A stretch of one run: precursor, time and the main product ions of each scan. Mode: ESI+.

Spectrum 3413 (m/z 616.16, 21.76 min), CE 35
{487.09,1.00|357.08,0.51|358.17,0.49|486.08,0.35|598.12,0.33|356.07,0.12|485.22,0.10|355.15,0.08|412.15,0.04|469.24,0.03|468.32,0.03}

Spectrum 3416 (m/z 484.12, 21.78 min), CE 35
{355.07,1.00|466.15,0.04|409.22,0.03}

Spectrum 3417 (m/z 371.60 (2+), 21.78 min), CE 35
{181.97,1.00|353.06,0.50|354.16,0.48|355.11,0.44|243.02,0.37|239.97,0.34|326.13,0.19|335.24,0.11|324.76,0.09|326.97,0.09|165.08,0.09|146.89,0.09|197.58,0.08|309.26,0.08}

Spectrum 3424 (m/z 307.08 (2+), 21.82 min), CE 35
{129.95,1.00|355.07,1.00|298.49,0.89|484.12,0.68|275.62,0.53|269.62,0.38|242.65,0.31|538.17,0.16|299.12,0.11|409.10,0.11|485.10,0.10|356.18,0.08|380.90,0.07|131.00,0.03}

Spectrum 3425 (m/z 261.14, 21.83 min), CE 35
{243.11,1.00|147.90,0.97|238.00,0.63|129.74,0.51|146.89,0.49|132.01,0.44|219.97,0.41|215.09,0.32|244.18,0.31|86.01,0.26|130.91,0.18|218.44,0.14|230.15,0.12|212.95,0.12}

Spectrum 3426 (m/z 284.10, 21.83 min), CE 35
{151.91,1.00}

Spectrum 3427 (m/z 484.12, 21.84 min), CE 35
{355.09,1.00|466.00,0.05}

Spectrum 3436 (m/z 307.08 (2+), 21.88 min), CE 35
{355.05,1.00|129.90,0.91|298.56,0.74|484.13,0.59|275.58,0.45|269.65,0.34|242.52,0.31|538.13,0.14|409.20,0.14|299.22,0.11|243.15,0.09|485.22,0.07|381.05,0.07|356.18,0.07}

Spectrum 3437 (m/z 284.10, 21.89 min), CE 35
{151.91,1.00}

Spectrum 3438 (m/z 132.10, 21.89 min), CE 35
{85.86,1.00}

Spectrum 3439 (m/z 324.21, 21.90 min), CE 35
{268.12,1.00}

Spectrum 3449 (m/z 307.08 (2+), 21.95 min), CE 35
{355.09,1.00|298.57,0.94|129.87,0.89|484.12,0.67|275.58,0.44|269.60,0.35|242.62,0.34|409.14,0.14|538.19,0.13|356.06,0.09|381.05,0.08|485.17,0.07}

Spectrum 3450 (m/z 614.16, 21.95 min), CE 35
{485.16,1.00|356.08,0.54|355.15,0.53|484.19,0.37|596.23,0.30|467.17,0.05|410.13,0.05|539.26,0.03}

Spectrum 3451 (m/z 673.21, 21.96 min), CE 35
{544.22,1.00|613.33,0.75|429.21,0.73|655.64,0.55|415.19,0.32|461.92,0.31|542.37,0.31|644.38,0.22|636.06,0.18|354.96,0.17|552.40,0.17|489.67,0.13|526.32,0.13|629.46,0.13}

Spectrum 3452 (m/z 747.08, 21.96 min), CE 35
{728.98,1.00|606.88,0.69|727.19,0.58|651.08,0.56|494.34,0.56|617.70,0.51|464.28,0.48|284.10,0.39|610.78,0.38|484.23,0.37}

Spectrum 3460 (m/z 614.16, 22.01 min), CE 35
{485.13,1.00|355.09,0.53|356.08,0.52|484.24,0.44|596.08,0.30|467.21,0.06|539.26,0.05|410.22,0.03}

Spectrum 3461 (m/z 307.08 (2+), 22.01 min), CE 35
{129.88,1.00|355.09,1.00|298.66,0.88|484.12,0.63|275.64,0.54|269.57,0.29|242.55,0.28|538.19,0.17|485.22,0.11|356.08,0.11|409.18,0.09|270.27,0.08|357.03,0.07|381.05,0.06}

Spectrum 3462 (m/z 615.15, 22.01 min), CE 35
{486.18,1.00|357.04,0.63|597.09,0.24|485.31,0.19|356.20,0.15|355.19,0.14|484.11,0.07|468.29,0.06|411.21,0.05}

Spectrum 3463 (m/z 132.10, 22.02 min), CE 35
{85.87,1.00}

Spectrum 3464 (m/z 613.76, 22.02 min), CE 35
{484.12,1.00|355.08,0.72|595.17,0.19|466.11,0.05|485.16,0.04|538.16,0.03}

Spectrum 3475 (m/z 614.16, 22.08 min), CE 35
{485.12,1.00|356.06,0.65|355.07,0.49|484.24,0.41|596.23,0.27|467.11,0.05|410.10,0.04|539.10,0.03}

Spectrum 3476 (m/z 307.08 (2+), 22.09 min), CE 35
{129.86,1.00|355.06,0.90|298.64,0.88|484.11,0.67|269.70,0.38|242.64,0.36|275.60,0.34|485.21,0.13|409.20,0.12|538.15,0.12|356.07,0.12|276.21,0.10|381.07,0.07|299.65,0.05}

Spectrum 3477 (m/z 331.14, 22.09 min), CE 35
{165.94,1.00}

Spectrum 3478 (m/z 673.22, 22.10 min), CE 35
{544.19,1.00|655.47,0.92|586.02,0.76|347.82,0.75|288.87,0.74|654.53,0.60|399.73,0.57|540.91,0.39|220.14,0.31|673.00,0.28|620.41,0.20|610.03,0.17|608.03,0.15}

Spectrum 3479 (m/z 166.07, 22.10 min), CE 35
{148.96,1.00|124.02,0.12|137.92,0.07|119.95,0.07|147.89,0.05}

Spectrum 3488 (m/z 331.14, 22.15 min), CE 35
{165.95,1.00}

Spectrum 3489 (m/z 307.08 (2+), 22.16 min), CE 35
{355.05,1.00|129.87,1.00|298.67,0.95|484.11,0.60|275.64,0.44|242.67,0.35|269.66,0.31|538.15,0.15|485.17,0.12|409.05,0.12|356.07,0.11|381.09,0.05|178.93,0.05|130.96,0.05}

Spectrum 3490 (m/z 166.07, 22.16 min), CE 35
{149.00,1.00|123.98,0.10|120.00,0.07|137.92,0.04|147.96,0.04|123.10,0.03}

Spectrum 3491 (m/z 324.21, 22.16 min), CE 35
{268.11,1.00}

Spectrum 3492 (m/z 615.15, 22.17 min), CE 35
{486.02,1.00|357.15,0.59|597.17,0.25|355.17,0.14|484.20,0.09|356.14,0.07|468.13,0.07|539.98,0.03}

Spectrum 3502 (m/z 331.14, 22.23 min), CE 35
{165.95,1.00}

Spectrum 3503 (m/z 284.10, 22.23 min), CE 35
{151.90,1.00}

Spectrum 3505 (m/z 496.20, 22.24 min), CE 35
{425.24,1.00|347.13,0.62|478.18,0.52|334.01,0.49|166.10,0.33|431.87,0.24|331.38,0.20|469.05,0.14|412.32,0.11|277.62,0.11|387.45,0.10|450.68,0.07|351.33,0.07|320.95,0.06}

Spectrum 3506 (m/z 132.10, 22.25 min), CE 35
{85.86,1.00}

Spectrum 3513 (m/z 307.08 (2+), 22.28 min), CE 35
{355.06,1.00|129.88,0.99|298.54,0.81|484.11,0.75|275.52,0.47|269.61,0.35|242.67,0.34|538.15,0.16|299.17,0.13|409.08,0.12|485.27,0.08|356.17,0.07|381.00,0.07|276.20,0.05}

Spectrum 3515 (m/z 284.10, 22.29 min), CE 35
{151.92,1.00}

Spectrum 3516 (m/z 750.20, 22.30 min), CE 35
{683.60,1.00|651.91,0.87|618.16,0.78|609.70,0.47|568.02,0.45|621.31,0.43|253.97,0.37|716.02,0.30|562.49,0.24|732.08,0.20|619.19,0.17}

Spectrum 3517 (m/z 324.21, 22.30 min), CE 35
{268.10,1.00|212.06,0.03}

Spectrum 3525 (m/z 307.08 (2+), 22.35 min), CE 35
{355.11,1.00|129.88,0.94|298.53,0.88|484.12,0.63|275.65,0.54|269.55,0.30|242.67,0.27|538.16,0.16|409.08,0.14|299.20,0.11|270.24,0.11|485.23,0.09|381.08,0.08|356.11,0.07}

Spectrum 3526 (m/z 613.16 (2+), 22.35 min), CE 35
{484.14,1.00|355.14,0.76|595.18,0.19|466.25,0.06|409.19,0.05|538.17,0.03}

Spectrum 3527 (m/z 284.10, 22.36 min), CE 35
{151.93,1.00}

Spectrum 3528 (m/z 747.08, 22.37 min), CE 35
{284.29,1.00|239.34,0.92|612.47,0.89|432.07,0.62|682.96,0.58|539.12,0.56|463.15,0.53|713.26,0.39|607.78,0.33|631.16,0.28}

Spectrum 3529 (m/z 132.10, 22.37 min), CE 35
{85.87,1.00}

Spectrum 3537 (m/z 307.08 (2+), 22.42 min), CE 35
{355.10,1.00|129.86,0.94|298.62,0.90|484.11,0.58|275.63,0.46|269.65,0.38|242.62,0.33|538.25,0.13|409.20,0.12|356.06,0.09|485.18,0.07|381.07,0.06|260.60,0.05|539.33,0.04}

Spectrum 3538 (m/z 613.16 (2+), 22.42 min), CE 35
{484.18,1.00|355.16,0.77|595.21,0.23|466.10,0.04|409.18,0.04|538.13,0.03}

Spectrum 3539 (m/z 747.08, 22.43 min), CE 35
{479.86,1.00|350.17,0.67|615.72,0.54|553.27,0.49|632.77,0.46|617.76,0.44|562.08,0.15}

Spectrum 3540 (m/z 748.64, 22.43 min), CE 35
{706.49,1.00|616.38,0.92|364.76,0.85|703.22,0.85|683.41,0.76|464.43,0.71|425.96,0.57|639.93,0.52|470.99,0.46|730.23,0.39|465.29,0.37|549.42,0.36|511.89,0.35|731.01,0.28}

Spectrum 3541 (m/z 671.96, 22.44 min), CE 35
{481.24,1.00|653.58,0.60|652.76,0.49|582.07,0.42|625.24,0.42|521.02,0.41|539.31,0.40|485.50,0.29|404.18,0.26|289.98,0.22|479.98,0.22|574.34,0.22|407.17,0.21|596.22,0.21}

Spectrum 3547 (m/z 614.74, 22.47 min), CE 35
{485.11,1.00|356.04,0.57|355.06,0.47|484.11,0.34|486.12,0.31|596.20,0.27|357.14,0.19|597.24,0.06|538.95,0.06|467.27,0.04}

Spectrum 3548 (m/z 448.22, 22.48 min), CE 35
{316.99,1.00|131.96,0.60|430.09,0.47|246.09,0.30|333.02,0.21|404.53,0.16|383.85,0.11|313.95,0.09|291.32,0.08|402.77,0.08|266.63,0.08|274.37,0.08|418.56,0.07|387.41,0.06}

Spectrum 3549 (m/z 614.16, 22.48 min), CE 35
{485.17,1.00|356.15,0.54|355.09,0.46|484.16,0.34|596.19,0.28|539.16,0.03}

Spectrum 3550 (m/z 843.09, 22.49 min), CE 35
{457.90,1.00|599.99,0.95|795.18,0.48}

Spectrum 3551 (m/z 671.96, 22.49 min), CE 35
{654.22,1.00|481.22,0.98|581.10,0.53|462.90,0.48|610.28,0.42|530.92,0.41|500.97,0.34|540.44,0.32|596.14,0.28|636.07,0.27|411.00,0.20|524.45,0.17|607.33,0.17|241.96,0.16}

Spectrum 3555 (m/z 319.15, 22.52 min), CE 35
{131.91,1.00|301.14,0.09|273.16,0.03}

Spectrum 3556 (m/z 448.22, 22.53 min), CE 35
{131.99,1.00|317.04,0.96|430.02,0.71|441.92,0.28|360.41,0.14|301.05,0.13|246.32,0.11|402.76,0.10|299.08,0.10|332.99,0.09|340.33,0.09|296.23,0.09|283.75,0.08|202.37,0.08}

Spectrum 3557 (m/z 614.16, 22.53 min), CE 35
{485.22,1.00|356.03,0.78|484.32,0.60|355.05,0.56|596.23,0.34|466.67,0.08|410.11,0.08|550.03,0.03|409.06,0.03}

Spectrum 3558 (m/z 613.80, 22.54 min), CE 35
{484.13,1.00|355.12,0.71|595.20,0.19|485.11,0.09|356.17,0.05|466.12,0.05|596.22,0.03|538.17,0.03}

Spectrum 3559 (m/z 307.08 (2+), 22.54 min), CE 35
{129.86,1.00|355.09,0.96|298.50,0.82|484.13,0.66|275.64,0.49|242.63,0.32|269.65,0.30|299.26,0.21|356.08,0.14|409.08,0.14|538.11,0.12|178.95,0.11|485.12,0.11|380.99,0.07}

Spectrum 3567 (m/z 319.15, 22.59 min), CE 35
{132.01,1.00|301.02,0.12|187.97,0.04}

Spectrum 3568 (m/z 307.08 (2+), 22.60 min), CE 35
{129.98,1.00|298.63,0.96|355.09,0.95|484.14,0.62|275.63,0.46|269.71,0.35|242.67,0.34|538.14,0.17|409.13,0.13|356.08,0.13|485.09,0.11|178.98,0.07|381.11,0.06|130.93,0.06}

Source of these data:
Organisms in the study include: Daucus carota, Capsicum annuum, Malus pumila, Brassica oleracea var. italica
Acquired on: LTQ-FT (Thermo Fisher Scientific)
Sample: isolate: KDRI2022_SE62_KP002; tissue: stalk and floret; organism: Brassica oleracea var. italica
Dataset: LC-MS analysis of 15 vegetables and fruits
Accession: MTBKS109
